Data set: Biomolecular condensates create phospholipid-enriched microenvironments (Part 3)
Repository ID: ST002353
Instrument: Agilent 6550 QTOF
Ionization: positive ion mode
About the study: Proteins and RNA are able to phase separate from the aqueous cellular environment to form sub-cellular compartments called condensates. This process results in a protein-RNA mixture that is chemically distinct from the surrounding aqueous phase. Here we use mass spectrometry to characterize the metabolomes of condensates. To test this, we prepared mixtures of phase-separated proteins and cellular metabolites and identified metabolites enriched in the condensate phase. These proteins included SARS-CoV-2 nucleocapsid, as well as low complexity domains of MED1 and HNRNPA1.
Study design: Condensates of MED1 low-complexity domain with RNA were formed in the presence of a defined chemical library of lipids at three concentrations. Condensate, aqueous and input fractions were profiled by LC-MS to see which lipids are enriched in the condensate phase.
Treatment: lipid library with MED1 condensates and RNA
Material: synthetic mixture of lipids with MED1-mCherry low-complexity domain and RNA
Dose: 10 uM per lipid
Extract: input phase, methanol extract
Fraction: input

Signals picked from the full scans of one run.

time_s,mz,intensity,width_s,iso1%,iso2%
65,424.364,3.2e4,15,-,-
66,496.421,3.9e4,15,-,-
67,354.229,1.1e5,24,-,-
67,236.129,4.2e4,24,-,-
67,432.238,4.0e4,26,-,-
67,283.226,4.0e4,42,-,-
67,934.640,3.7e4,21,-,-
68,294.207,8.6e5,25,-,-
68,311.203,3.0e5,25,-,-
68,773.587,2.1e5,41,-,-
68,792.629,1.9e5,20,-,-
68,674.463,1.2e5,22,45,-
68,415.212,1.0e5,26,27,-
68,372.239,5.4e4,24,-,-
68,209.158,4.5e4,42,-,-
68,311.256,4.2e4,27,-,-
68,468.391,4.0e4,14,-,-
68,267.196,3.7e4,25,-,-
68,775.593,3.6e4,41,-,-
68,325.273,3.5e4,25,-,-
68,794.636,3.2e4,18,-,-
69,269.211,5.2e4,42,-,-
69,249.185,4.7e4,24,-,-
69,291.265,4.0e4,42,-,-
70,266.212,1.9e5,26,21,-
70,312.215,9.6e4,24,-,-
70,209.117,7.9e4,42,-,-
70,241.181,4.6e4,42,-,-
70,276.195,4.1e4,20,-,-
70,299.222,3.4e4,25,-,-
70,540.447,3.2e4,11,-,-
70,257.176,3.2e4,28,-,-
71,293.174,2.2e6,42,17,-
71,310.202,1.5e6,26,-,-
71,238.145,1.4e5,23,-,-
71,774.590,1.2e5,41,-,-
71,793.633,1.1e5,20,-,-
71,254.175,5.7e4,40,-,-
71,297.242,4.6e4,42,-,-
71,207.065,4.2e4,24,-,-
71,299.258,3.9e4,25,-,-
71,285.242,3.5e4,25,-,-
71,260.183,3.4e4,12,-,-
71,285.207,3.3e4,42,-,-
72,292.191,1.6e5,25,-,-
72,295.209,1.6e5,26,-,-
72,277.181,1.3e5,25,25,-
72,325.201,1.2e5,42,33,-
72,220.170,7.3e4,29,-,-
72,165.055,7.3e4,23,-,-
72,321.315,7.1e4,41,29,-
72,60.044,5.8e4,48,-,-
72,353.233,5.4e4,42,-,-
72,338.342,5.0e4,21,33,-
72,241.216,4.9e4,43,-,-
72,255.195,4.9e4,42,-,-
72,335.331,4.9e4,41,-,-
72,582.301,4.4e4,14,36,-
72,227.200,4.3e4,43,-,-
72,154.086,4.2e4,21,-,-
72,313.273,4.1e4,41,-,-
72,227.164,3.9e4,41,-,-
72,239.157,3.7e4,10,-,-
72,271.191,3.7e4,27,-,-
72,220.143,3.6e4,16,-,-
72,313.235,3.6e4,26,-,-
72,283.263,3.6e4,26,-,-
72,149.060,3.5e4,22,-,-
72,263.235,3.4e4,46,-,-
72,196.170,3.2e4,42,-,-
73,315.080,7.8e5,19,11,3
73,237.113,5.6e5,42,15,-
73,221.117,1.8e5,42,17,-
73,219.138,1.3e5,19,-,-
73,351.227,7.8e4,14,24,-
73,250.987,7.3e4,10,-,-
73,59.060,6.1e4,14,-,-
73,269.247,5.1e4,43,29,-
73,255.232,4.6e4,43,-,-
73,307.300,4.4e4,42,-,-
73,213.185,4.0e4,43,-,-
73,297.278,3.9e4,41,-,-
73,284.295,3.7e4,20,-,-
73,279.161,3.6e4,43,-,-
73,213.150,3.5e4,43,-,-
73,327.289,3.4e4,22,-,-
74,565.275,9.3e4,14,36,-
74,816.557,5.6e4,4,63,-
74,532.354,3.6e4,18,39,-
75,504.325,2.0e6,10,30,5
75,487.298,3.7e5,10,31,5
75,545.351,1.6e5,11,36,-
76,927.427,2.4e5,6,60,18
76,853.378,7.4e4,5,56,-
76,654.452,5.5e4,4,47,-
77,869.375,3.5e6,8,58,17
77,801.553,9.7e4,8,54,17
77,943.421,5.3e4,9,67,-
77,901.345,5.0e4,7,-,-
79,885.370,2.0e6,9,59,17
79,902.396,5.3e5,8,58,17
80,663.455,1.3e6,8,45,10
80,680.479,8.8e4,8,41,12
80,1344.574,6.7e4,6,176,-
80,696.578,6.1e4,6,49,14
80,721.507,4.5e4,9,48,-
80,652.552,4.2e4,6,45,-
80,740.604,4.2e4,6,51,-
81,1177.458,2.6e5,11,68,26
81,654.332,8.2e4,6,37,9
81,223.112,4.5e4,6,-,-
81,636.426,3.6e4,6,48,-
81,637.306,3.3e4,6,39,-
82,391.285,6.1e5,6,-,-
82,149.023,1.5e5,7,-,-
82,473.318,3.7e4,5,-,-
83,579.499,6.4e4,4,-,-
83,562.374,3.5e4,4,-,-
84,502.317,1.0e6,4,30,-
84,485.291,9.2e5,5,29,6
84,392.255,4.4e5,6,-,-
84,543.344,1.1e5,5,-,-
84,337.201,4.8e4,4,-,-
85,452.322,2.4e5,6,25,-
85,366.373,1.1e5,10,23,-
85,409.282,4.9e4,14,-,-
86,767.507,4.8e4,5,-,-
87,393.288,2.1e7,10,27,3
87,376.261,8.4e6,9,22,3
87,338.343,7.7e6,12,22,3
87,751.513,2.0e6,7,45,11
87,675.678,8.8e5,11,49,12
87,768.539,5.4e5,7,45,12
87,398.242,1.7e5,12,-,-
87,773.494,1.0e5,6,43,-
87,421.319,6.0e4,11,-,-
87,668.350,3.6e4,7,-,-
88,226.180,3.0e5,11,-,-
88,673.660,3.2e4,10,-,-
89,399.251,4.3e5,8,20,-
89,310.311,1.1e5,11,-,-
89,242.212,5.5e4,15,-,-
90,352.322,1.6e6,10,22,-
90,354.336,2.9e5,10,23,-
90,374.302,3.4e4,10,-,-
91,336.327,1.6e6,9,23,-
91,410.373,5.2e4,14,-,-
91,319.299,4.9e4,8,-,-
92,324.289,6.4e4,12,-,-
92,348.290,6.0e4,12,26,-
92,372.238,3.3e4,27,-,-
92,412.389,3.2e4,18,-,-
93,294.207,5.5e5,5,19,-
93,370.332,1.8e5,8,25,-
93,266.212,1.7e5,5,-,-
93,368.316,1.6e5,12,26,-
93,448.364,1.6e5,4,26,-
93,308.295,8.8e4,8,25,-
93,277.180,8.8e4,5,-,-
93,354.228,5.9e4,6,-,-
93,414.321,5.5e4,7,-,-
93,568.478,4.8e4,5,-,-
93,249.185,3.9e4,4,-,-
94,394.353,4.4e5,5,19,-
94,377.326,1.3e5,6,22,-
94,366.300,8.2e4,13,25,-
94,508.457,4.6e4,5,35,-
94,400.305,4.3e4,6,-,-
94,296.258,4.3e4,7,-,-
94,380.342,4.0e4,6,39,-
95,458.348,1.5e6,5,25,5
95,350.307,2.0e5,10,25,-
95,492.390,1.7e5,4,28,-
95,472.363,9.3e4,6,31,-
95,280.263,6.0e4,8,-,-
95,256.227,3.2e4,10,-,-
96,372.347,1.9e5,6,23,-
96,466.410,7.2e4,6,31,-
96,444.333,5.3e4,5,28,-
96,441.322,4.0e4,5,-,-
97,438.379,9.6e5,5,25,4
97,228.196,5.7e5,8,16,-
97,536.416,1.1e5,5,32,-
97,552.483,1.0e5,5,37,-
97,420.332,1.0e5,7,-,-
97,452.394,7.6e4,6,-,-
97,386.326,7.3e4,12,30,-
97,211.169,3.5e4,10,-,-
98,279.094,1.1e6,5,19,2
98,516.390,1.9e5,4,30,-
98,344.315,1.4e5,6,21,-
98,294.178,1.1e5,12,-,-
98,263.081,4.8e4,6,-,-
99,502.375,3.9e6,4,28,5
99,424.363,1.7e5,5,32,12
99,510.436,1.3e5,6,30,-
99,214.180,1.0e5,7,14,-
99,334.310,9.3e4,15,30,-
99,507.330,6.9e4,4,31,-
99,343.188,6.8e4,5,-,-
99,524.452,6.4e4,5,-,-
99,254.211,5.9e4,6,-,-
99,337.147,4.7e4,6,-,-
99,608.475,4.3e4,4,45,-
99,384.311,4.2e4,13,36,-
99,610.489,3.9e4,4,49,-
99,410.346,3.3e4,4,-,-
99,773.589,3.3e4,9,-,-
99,485.347,3.2e4,4,-,-
99,294.241,3.2e4,5,-,-
99,428.384,3.2e4,12,-,-
100,482.406,1.3e6,4,27,5
100,514.055,2.8e5,5,21,-
100,181.026,2.7e5,5,-,-
100,453.369,2.2e5,4,36,-
100,596.510,1.9e5,4,38,-
100,496.421,1.3e5,5,26,-
100,488.358,1.1e5,5,-,-
100,198.052,9.7e4,4,-,-
100,518.362,7.6e4,3,-,-
100,582.459,5.1e4,4,-,-
100,464.358,4.5e4,5,-,-
100,580.442,4.4e4,4,-,-
100,200.164,4.0e4,6,-,-
100,316.284,4.0e4,5,-,-
100,396.333,3.8e4,4,-,-
100,123.080,3.2e4,13,-,-
101,546.401,2.9e6,4,30,6
101,362.059,1.5e6,4,13,18
101,208.046,1.1e6,4,9,9
101,437.374,3.7e5,4,-,-
101,179.020,3.5e5,4,-,-
101,468.390,2.3e5,4,-,-
101,359.204,2.3e5,5,18,-
101,560.416,1.6e5,4,-,-
101,723.108,1.6e5,5,31,38
101,554.463,1.1e5,4,29,-
101,391.231,1.0e5,4,-,-
101,516.060,9.0e4,4,-,-
101,242.175,8.8e4,4,-,-
101,568.478,8.7e4,4,-,-
101,283.152,7.6e4,5,-,-
101,258.206,5.7e4,7,-,-
101,360.043,5.3e4,5,-,-
101,149.009,4.8e4,5,-,-
101,288.253,4.3e4,4,-,-
101,85.010,3.6e4,4,-,-
102,526.433,1.6e6,4,28,-
102,590.428,1.6e6,3,33,-
102,569.098,1.2e6,6,24,26
102,570.459,1.1e6,3,32,-
102,684.563,2.8e5,3,-,-
102,640.536,2.5e5,4,-,-
102,512.416,2.2e5,3,-,-
102,216.196,1.9e5,3,-,-
102,540.447,1.1e5,4,28,-
102,612.504,1.1e5,4,38,-
102,532.385,1.0e5,3,-,-
102,598.489,1.0e5,6,41,-
102,423.358,9.8e4,4,-,-
102,584.473,9.5e4,4,-,-
102,576.411,8.1e4,4,-,-
102,642.518,6.7e4,4,-,-
102,409.343,4.1e4,3,-,-
102,573.092,4.0e4,6,-,-
102,441.368,3.7e4,4,-,-
103,614.485,6.6e5,5,33,8
103,634.454,5.6e5,4,37,-
103,343.260,3.1e5,4,24,-
103,728.589,2.7e5,4,40,-
103,434.313,2.0e5,27,26,-
103,556.443,1.3e5,4,-,-
103,656.531,1.0e5,3,-,-
103,930.149,7.3e4,3,-,-
103,154.086,6.7e4,49,-,-
103,620.438,6.2e4,4,-,-
103,628.499,6.0e4,4,-,-
103,932.146,3.9e4,3,-,-
104,257.222,9.9e4,4,-,-
104,700.557,8.5e4,5,41,-
104,721.094,7.7e4,5,32,-
104,220.169,4.5e4,18,-,-
104,329.244,4.4e4,5,-,-
105,315.080,5.6e6,55,10,2
105,678.479,1.8e5,6,36,10
105,772.615,1.8e5,5,53,-
105,331.054,1.5e5,29,12,-
105,600.468,6.3e4,5,35,-
106,59.059,1.0e5,50,-,-
107,658.510,4.4e5,5,35,8
107,243.206,5.9e4,4,-,-
108,744.583,8.3e4,5,46,-
109,816.641,2.2e5,5,47,-
109,722.505,1.1e5,5,41,-
109,660.569,8.1e4,5,-,-
109,644.495,5.4e4,5,-,-
109,381.288,3.8e4,4,-,-
110,98.984,4.4e5,5,-,-
110,323.234,5.2e4,4,-,-
111,702.537,2.1e5,8,37,10
112,788.609,5.1e4,8,51,-
114,307.114,3.3e4,25,-,-
115,216.114,5.6e4,6,-,-
117,860.667,7.7e4,14,53,16
117,269.247,3.2e4,35,-,-
118,293.174,1.4e6,32,17,-
118,237.112,3.6e5,25,15,-
118,221.117,1.3e5,24,17,-
118,251.237,5.2e4,34,20,-
118,321.315,4.6e4,24,29,-
118,269.211,3.6e4,43,-,-
118,241.215,3.4e4,26,-,-
118,255.231,3.4e4,34,-,-
118,297.242,3.2e4,54,-,-
118,241.182,3.2e4,42,-,-
119,308.206,1.2e5,20,25,-
119,266.173,9.3e4,18,-,-
119,238.144,8.6e4,46,-,-
119,277.181,7.9e4,37,-,-
119,325.201,7.9e4,30,33,-
119,272.222,5.7e4,23,-,-
119,209.117,5.5e4,32,-,-
119,353.233,3.5e4,39,-,-
120,310.202,7.6e5,39,-,-
120,773.589,1.2e5,45,62,19
120,219.138,7.8e4,52,23,-
120,291.181,5.6e4,19,-,-
120,415.211,5.5e4,42,30,-
121,294.206,3.8e5,43,-,-
121,311.200,1.7e5,40,-,-
123,381.986,9.1e4,58,-,-
123,746.563,9.0e4,18,43,12
123,292.190,8.9e4,51,-,-
123,198.185,7.9e4,29,-,-
123,312.212,4.5e4,47,-,-
124,354.229,5.8e4,44,-,-
124,165.054,4.4e4,43,-,-
124,180.174,4.1e4,26,-,-
125,226.181,1.4e6,25,15,-
125,244.191,1.3e6,26,13,2
125,302.243,4.0e4,35,-,-
125,260.164,3.9e4,47,-,-
126,212.165,1.9e5,28,16,-
126,383.983,3.3e4,60,-,-
128,230.175,1.5e5,27,-,-
128,146.081,3.7e4,14,-,-
132,674.463,5.4e4,61,47,-
132,113.034,3.5e4,16,-,-
133,792.629,1.8e5,50,-,-
133,904.693,5.4e4,17,55,18
136,168.102,5.1e4,7,-,-
137,793.633,1.0e5,51,-,-
137,351.227,6.0e4,51,29,-
144,250.987,1.3e5,50,-,-
145,276.268,9.1e4,11,23,-
146,208.170,2.3e5,20,17,-
146,378.239,1.5e5,6,25,-
147,248.237,1.6e5,8,20,-
147,326.378,2.3e5,6,22,-
147,262.253,8.0e4,11,25,-
147,424.451,5.0e4,5,30,-
147,318.315,4.3e4,11,26,-
147,452.482,3.6e4,5,-,-
148,234.221,1.1e5,9,20,-
148,360.362,1.0e5,6,30,-
148,396.420,7.5e4,5,30,-
148,290.284,6.8e4,11,-,-
148,152.106,4.0e4,14,-,-
148,208.134,3.3e4,15,-,-
150,332.331,2.3e5,5,28,-
150,220.206,1.8e5,7,17,-
150,340.357,1.4e5,5,26,-
150,368.389,1.0e5,5,30,-
150,390.357,5.5e4,6,29,-
150,298.346,4.0e4,3,-,-
150,183.099,3.9e4,7,-,-
150,948.719,3.9e4,15,51,-
150,298.310,3.6e4,6,-,-
150,312.326,1.7e5,5,23,-
150,206.190,1.5e5,7,-,-
150,292.226,5.9e4,7,-,-
150,304.299,5.7e4,14,28,-
150,250.144,4.1e4,8,-,-
150,236.200,3.5e4,7,-,-
150,290.249,3.4e4,7,-,-
152,284.295,1.7e5,6,20,-
152,192.174,1.6e5,6,15,-
152,270.278,4.3e4,6,-,-
152,350.059,1.2e6,5,13,17
152,242.284,2.2e5,5,-,-
152,256.263,8.8e4,5,-,-
152,196.046,8.1e4,6,-,-
152,209.200,5.7e4,5,-,-
152,149.010,4.8e4,6,-,-
152,276.232,4.5e4,7,-,-
152,250.216,4.2e4,7,-,-
152,233.191,4.2e4,5,-,-
152,316.320,3.9e4,4,-,-
152,242.248,3.3e4,5,-,-
153,219.175,8.7e5,4,-,-
